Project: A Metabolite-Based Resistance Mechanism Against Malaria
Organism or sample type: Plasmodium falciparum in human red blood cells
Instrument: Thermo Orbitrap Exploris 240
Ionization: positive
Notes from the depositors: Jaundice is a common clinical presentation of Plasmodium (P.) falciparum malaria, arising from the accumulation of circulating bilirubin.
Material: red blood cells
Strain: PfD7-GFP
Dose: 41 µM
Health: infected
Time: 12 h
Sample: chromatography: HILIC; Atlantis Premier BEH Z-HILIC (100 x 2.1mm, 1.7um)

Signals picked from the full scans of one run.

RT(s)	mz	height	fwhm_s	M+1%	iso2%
949	797.841	3.1e5	13	-	-
949	838.498	3.1e5	16	-	-
949	889.174	2.9e5	12	-	-
949	98.981	2.5e5	19	-	-
949	794.473	2.4e5	30	-	-
949	666.069	2.3e5	11	-	-
949	888.585	2.3e5	7	-	-
949	839.328	1.9e5	6	-	-
949	887.703	1.9e5	22	-	-
950	889.763	5.4e5	14	-	-
950	838.776	5.3e5	10	-	-
950	838.720	5.2e5	20	-	-
950	805.635	5.0e5	18	-	-
950	844.551	4.9e5	15	-	-
950	839.609	4.6e5	7	-	-
950	888.350	4.2e5	17	-	-
950	795.999	3.8e5	6	-	-
950	850.558	3.8e5	15	-	-
950	887.466	3.7e5	23	-	-
950	721.573	3.5e5	3	-	-
950	885.577	3.4e5	20	-	-
950	839.443	3.3e5	20	-	-
950	838.553	3.2e5	20	-	-
950	887.526	3.2e5	17	-	-
950	93.470	3.1e5	62	-	-
950	837.330	3.0e5	24	-	-
950	794.998	2.9e5	9	-	-
950	800.313	2.6e5	38	-	-
950	813.214	2.4e5	14	-	-
950	843.054	2.4e5	38	-	-
950	858.226	2.3e5	18	-	-
950	98.968	2.3e5	19	-	-
950	858.449	2.2e5	5	-	-
950	98.955	1.6e5	12	-	-
950	307.083	1.5e5	5	-	-
950	93.457	1.2e5	32	-	-
950	670.076	1.1e5	6	-	-
951	888.233	4.6e5	10	-	-
951	887.231	4.5e5	18	-	-
951	797.684	3.8e5	11	-	-
951	887.054	3.5e5	4	-	-
951	846.885	3.4e5	29	-	-
951	889.527	3.3e5	14	-	-
951	172.133	3.2e5	194	-	-
951	846.941	3.2e5	31	-	-
951	888.939	2.9e5	16	-	-
951	688.547	2.8e5	7	-	-
951	886.704	1.9e5	8	-	-
951	793.892	1.7e5	12	-	-
952	759.250	5.8e5	6	-	-
952	893.057	5.7e5	26	-	-
952	887.880	4.6e5	6	71	-
952	888.292	4.4e5	8	-	-
952	837.219	3.9e5	5	-	-
952	896.524	3.9e5	19	-	-
952	892.293	3.3e5	6	-	-
952	850.502	3.3e5	20	-	-
952	798.527	3.2e5	23	-	-
952	888.821	3.1e5	52	-	-
952	889.115	2.9e5	20	-	-
952	93.501	2.3e5	62	-	-
952	794.316	2.3e5	14	-	-
952	894.467	2.3e5	23	-	-
952	98.974	2.2e5	23	-	-
952	93.464	2.1e5	76	-	-
952	98.988	1.6e5	18	-	-
952	98.994	1.6e5	6	-	-
952	796.631	1.4e5	5	-	-
953	843.443	5.7e5	12	-	-
953	838.942	5.4e5	26	-	-
953	842.722	4.8e5	17	-	-
953	893.936	4.5e5	32	-	-
953	838.163	3.8e5	35	-	-
953	839.832	2.8e5	14	-	-
953	839.665	2.7e5	14	-	-
953	890.234	2.7e5	19	-	-
953	93.494	2.6e5	64	-	-
953	170.117	2.6e5	169	-	-
953	882.465	2.4e5	9	-	-
953	889.057	2.2e5	5	-	-
953	794.525	2.1e5	13	-	-
953	893.703	2.0e5	22	-	-
953	887.585	1.9e5	21	-	-
953	760.200	1.7e5	7	-	-
953	845.053	1.6e5	8	-	-
953	837.830	1.5e5	6	-	-
953	800.366	1.3e5	6	-	-
953	889.999	5.2e5	18	-	-
953	779.700	3.9e5	8	-	-
953	797.894	3.9e5	46	-	-
953	756.650	3.7e5	5	-	-
953	885.686	3.1e5	16	-	-
953	894.290	2.9e5	14	-	-
953	798.842	2.9e5	17	-	-
953	802.418	2.6e5	10	-	-
953	793.156	2.6e5	13	-	-
953	887.938	2.5e5	9	-	-
953	894.407	2.1e5	25	-	-
953	889.352	2.0e5	11	-	-
953	836.331	1.9e5	7	-	-
953	760.097	1.9e5	7	-	-
953	894.823	1.5e5	7	-	-
954	757.001	5.0e5	14	-	-
954	894.173	4.7e5	6	-	-
954	850.281	4.4e5	18	-	-
954	843.331	4.2e5	7	-	-
954	858.116	3.8e5	10	-	-
954	858.282	3.7e5	51	-	-
954	891.469	3.7e5	16	-	-
954	837.275	3.4e5	16	-	-
954	756.450	2.9e5	8	-	-
954	893.587	2.6e5	20	88	-
954	886.290	2.3e5	8	-	-
954	762.447	1.7e5	15	-	-
955	838.052	5.4e5	37	69	-
955	850.225	4.9e5	50	-	-
955	844.719	4.7e5	10	-	-
955	892.233	4.1e5	21	-	-
955	93.476	3.6e5	60	-	-
955	887.409	3.4e5	27	-	-
955	723.383	3.3e5	18	-	-
955	779.791	3.2e5	25	-	-
955	760.147	3.0e5	6	-	-
955	892.411	2.7e5	19	-	-
955	798.685	2.1e5	10	-	-
956	839.777	5.6e5	10	-	-
956	844.607	4.8e5	14	-	-
956	794.052	4.6e5	5	-	-
956	799.891	3.9e5	10	-	-
956	888.526	3.8e5	13	-	-
956	795.579	3.7e5	4	59	102
956	799.944	3.4e5	37	-	-
956	842.941	3.0e5	8	-	-
956	844.108	2.8e5	25	-	-
956	798.946	2.5e5	30	-	-
956	805.739	2.1e5	15	-	-
956	836.277	2.0e5	11	-	-
956	888.763	1.9e5	15	-	-
956	721.049	1.8e5	9	-	-
956	795.893	1.2e5	8	-	-
957	891.645	5.3e5	11	-	-
957	794.631	5.2e5	11	-	-
957	842.056	4.7e5	35	-	-
957	890.116	4.0e5	8	-	-
957	839.163	3.6e5	6	-	-
957	885.966	2.3e5	8	-	-
957	813.004	2.2e5	9	-	-
957	858.504	1.7e5	4	-	-
957	837.665	1.7e5	12	-	-
958	721.144	5.4e5	5	-	-
958	891.294	5.3e5	7	-	-
958	759.201	5.2e5	19	-	-
958	798.000	4.4e5	26	-	-
958	794.103	3.6e5	15	-	-
958	842.999	3.4e5	18	-	-
958	779.427	3.2e5	44	-	-
958	857.669	3.0e5	45	119	-
958	857.267	2.8e5	12	-	-
958	796.686	2.8e5	13	-	-
958	793.260	2.2e5	15	-	-
958	793.418	1.8e5	10	-	-
958	887.056	1.6e5	6	-	-
958	848.385	1.6e5	8	-	-
959	796.736	4.4e5	16	-	-
959	800.261	4.0e5	7	-	-
959	885.410	2.9e5	31	-	-
959	846.663	2.8e5	24	-	-
959	802.099	2.8e5	10	-	-
959	794.947	2.6e5	14	-	-
959	891.353	2.5e5	18	-	-
959	837.221	2.4e5	6	-	-
959	858.336	2.4e5	17	-	-
959	795.314	2.3e5	7	-	-
960	841.834	4.5e5	15	-	-
960	796.368	4.4e5	14	-	-
960	842.832	4.3e5	5	-	-
960	723.288	4.3e5	18	-	-
960	850.447	3.9e5	23	-	-
960	840.776	3.1e5	24	-	-
960	892.820	2.8e5	23	-	-
960	839.222	2.7e5	19	-	-
960	805.529	2.7e5	25	-	-
960	794.577	2.5e5	10	-	-
960	795.420	2.3e5	9	-	-
960	758.300	1.8e5	4	-	-
960	893.704	1.3e5	6	-	-
961	843.220	3.3e5	23	-	-
961	844.055	3.1e5	23	-	-
961	896.467	3.0e5	22	-	-
961	837.886	2.9e5	27	-	-
961	758.252	2.6e5	5	-	-
961	88.574	2.5e5	71	-	-
961	688.548	2.5e5	9	-	-
961	847.052	2.4e5	27	-	-
961	794.209	2.3e5	10	-	-
961	894.350	2.0e5	7	-	-
962	889.174	1.7e5	8	-	-
962	88.585	1.3e5	13	-	-
963	843.165	3.8e5	16	-	-
963	888.468	3.5e5	14	-	-
963	887.939	3.1e5	12	-	-
963	844.774	2.7e5	19	-	-
963	756.300	2.4e5	19	-	-
963	858.393	1.8e5	9	-	-
963	882.689	1.8e5	8	-	-
963	755.049	1.4e5	8	-	-
964	896.348	1.9e5	8	-	-
964	60.044	1.3e5	22	-	-
965	756.450	2.8e5	8	-	-
965	857.167	2.6e5	31	-	-
965	779.973	1.5e5	9	-	-
965	793.208	1.3e5	7	-	-
965	199.180	1.1e5	18	-	-
965	799.787	4.3e5	8	-	-
965	839.109	3.6e5	13	90	-
965	802.261	3.5e5	19	-	-
965	839.278	3.0e5	51	-	-
965	840.832	2.7e5	33	-	-
965	765.454	2.5e5	10	-	-
965	755.149	2.3e5	11	-	-
965	759.750	1.9e5	5	-	-
965	887.879	1.8e5	6	-	-
966	799.052	4.7e5	30	-	-
966	723.240	4.1e5	10	-	-
966	888.409	3.2e5	17	-	-
966	802.366	3.2e5	32	-	-
966	793.945	3.1e5	9	-	-
966	886.584	2.8e5	9	-	-
966	795.209	2.5e5	17	-	-
966	378.057	2.2e5	7	-	-
966	758.451	1.8e5	6	-	-
966	79.021	1.3e5	17	-	-
967	844.662	4.9e5	6	-	-
967	839.722	3.5e5	29	-	-
967	802.629	3.4e5	6	-	-
967	802.472	2.3e5	21	-	-
967	802.207	2.3e5	24	-	-
967	779.335	2.3e5	21	-	-
967	136.061	1.2e5	13	-	-
968	842.167	5.2e5	5	-	-
968	882.408	2.5e5	12	-	-
968	850.559	2.4e5	21	-	-
968	888.939	2.3e5	15	-	-
968	794.419	2.0e5	7	-	-
968	759.899	2.0e5	6	-	-
968	795.474	1.9e5	8	-	-
968	754.397	1.7e5	7	-	-
968	714.809	1.4e5	8	-	-
968	849.220	1.2e5	8	-	-
969	844.440	5.8e5	18	-	-
969	779.517	3.9e5	31	-	-
969	839.164	3.7e5	9	87	-
969	760.148	2.9e5	8	-	-
969	793.839	2.1e5	14	-	-
969	886.644	1.7e5	12	-	-
970	794.841	4.6e5	27	-	-
970	892.997	4.3e5	11	-	-
970	837.052	2.8e5	17	-	-
970	838.609	2.8e5	23	-	-
970	813.268	1.3e5	8	-	-
971	885.742	3.4e5	6	-	-
971	758.350	3.1e5	9	-	-
971	888.764	2.3e5	10	-	-
971	845.220	1.8e5	11	-	-
971	795.683	1.3e5	5	-	-
972	798.999	4.1e5	10	-	-
972	800.208	4.1e5	26	-	-
972	757.702	3.7e5	8	-	-
972	847.163	3.0e5	22	-	-
972	795.633	2.7e5	12	-	-
972	802.154	2.0e5	9	-	-
972	849.328	2.0e5	5	-	-
972	894.640	1.8e5	10	-	-
972	795.789	1.7e5	10	-	-
972	98.961	1.5e5	14	-	-
972	131.118	1.2e5	6	-	-
973	844.384	4.4e5	40	29	-
973	838.220	3.7e5	43	-	-
973	795.523	3.4e5	8	-	-
973	837.942	3.4e5	27	-	-
973	844.997	2.2e5	6	-	-
973	896.821	2.0e5	6	-	-
973	888.881	2.0e5	5	-	-
973	83.060	1.4e5	27	-	-
974	894.054	4.6e5	18	-	-
974	846.775	4.0e5	11	-	-
974	837.997	3.8e5	29	-	-
974	840.109	3.4e5	77	-	-
974	795.368	3.2e5	27	-	-
974	837.219	3.1e5	29	-	-
974	794.050	2.9e5	14	-	-
974	844.942	2.7e5	9	-	-
974	892.351	2.6e5	11	-	-
974	887.645	2.4e5	6	-	-
975	798.315	4.9e5	6	-	-
975	838.664	4.3e5	11	-	-
975	802.313	4.0e5	6	-	-
975	892.939	4.0e5	9	-	-
975	759.150	3.4e5	27	-	-
975	892.292	3.3e5	5	-	-
975	836.274	2.8e5	8	55	-
975	688.593	2.4e5	8	-	-
975	795.947	2.4e5	28	-	-
975	843.111	2.3e5	9	-	-
975	892.527	2.0e5	11	-	-
975	759.800	2.0e5	10	-	-
975	893.643	2.0e5	12	-	-
975	888.704	1.5e5	7	-	-
976	889.940	5.1e5	19	-	-
976	796.473	5.0e5	13	-	-
976	794.894	3.6e5	11	-	-
976	837.108	2.7e5	26	-	-
976	793.420	2.5e5	24	-	-
976	885.910	2.1e5	9	-	-
976	795.103	2.0e5	19	-	-
976	795.315	1.8e5	14	-	-
976	268.104	1.7e5	269	-	-
976	813.057	1.7e5	15	-	-
976	850.614	1.6e5	7	-	-
976	896.289	1.5e5	11	-	-
976	845.109	1.2e5	15	-	-
976	885.798	3.4e5	10	-	-
976	887.938	2.7e5	10	-	-
976	756.549	2.5e5	8	-	-
976	887.112	2.3e5	8	-	-
976	794.578	2.3e5	11	-	-
976	756.700	2.0e5	14	-	-
976	800.524	2.0e5	10	-	-
976	794.315	1.8e5	13	-	-
976	760.248	1.7e5	7	-	-
976	837.442	1.7e5	10	-	-
976	794.260	1.6e5	5	-	-
976	765.503	1.2e5	8	-	-
977	850.393	4.9e5	5	-	-
977	721.478	4.7e5	25	-	-
977	723.431	3.5e5	21	-	-
977	794.209	3.3e5	5	-	-
977	846.719	3.2e5	10	-	-
977	858.393	2.7e5	13	-	-
977	756.601	2.7e5	26	-	-
977	758.250	2.2e5	16	-	-
977	758.450	2.0e5	12	-	-
977	858.505	1.7e5	11	-	-
978	894.113	4.9e5	7	-	-
978	800.102	4.8e5	17	-	-
978	805.792	3.4e5	9	-	-
978	723.192	3.0e5	7	-	-
978	894.408	2.9e5	27	-	-
978	793.998	2.8e5	31	-	-
978	839.776	2.7e5	16	-	-
978	838.553	2.5e5	13	-	-
978	839.333	2.4e5	25	-	-
979	800.155	3.8e5	27	-	-
979	850.336	3.7e5	29	-	-
979	893.818	3.4e5	19	-	-
979	891.527	2.6e5	15	-	-
979	796.684	2.4e5	7	-	-
979	88.568	2.2e5	75	-	-
979	798.842	1.7e5	9	-	-
979	88.585	1.3e5	19	-	-
980	888.056	4.6e5	13	-	-
980	846.552	3.8e5	13	-	-
980	794.999	2.9e5	7	-	-
980	888.527	2.5e5	11	-	-
980	885.853	2.4e5	17	-	-
980	714.892	1.8e5	13	-	-
980	759.752	1.6e5	6	-	-
980	98.974	1.5e5	29	-	-
981	779.608	3.5e5	23	-	-
981	723.383	3.3e5	36	-	-
981	760.197	3.1e5	8	-	-
981	889.410	2.2e5	7	-	-
981	886.468	1.9e5	19	-	-
981	88.580	1.8e5	72	-	-
981	793.735	1.5e5	11	-	-
982	844.496	5.2e5	40	-	-
982	721.573	4.0e5	18	-	-
982	896.644	3.7e5	5	-	-
982	797.842	3.6e5	13	-	-
982	759.652	3.5e5	12	-	-
982	838.275	3.2e5	11	-	-
982	756.400	2.7e5	30	-	-
982	837.274	2.6e5	19	-	-
982	888.939	2.5e5	5	-	-
982	795.261	2.4e5	19	-	-
982	793.474	2.3e5	8	-	-
982	795.684	2.3e5	5	-	-
982	847.996	2.0e5	13	-	-
982	795.580	1.9e5	7	-	-
982	757.950	1.6e5	14	-	-
983	794.788	4.2e5	5	-	-
983	842.110	4.2e5	31	-	-
983	758.151	3.1e5	7	-	-
983	888.645	3.1e5	17	-	-
983	839.833	2.9e5	9	-	-
983	756.450	2.9e5	18	78	-
983	723.096	2.5e5	17	-	-
983	758.051	2.4e5	11	-	-
983	893.586	2.2e5	17	-	-
983	765.353	2.2e5	9	-	-
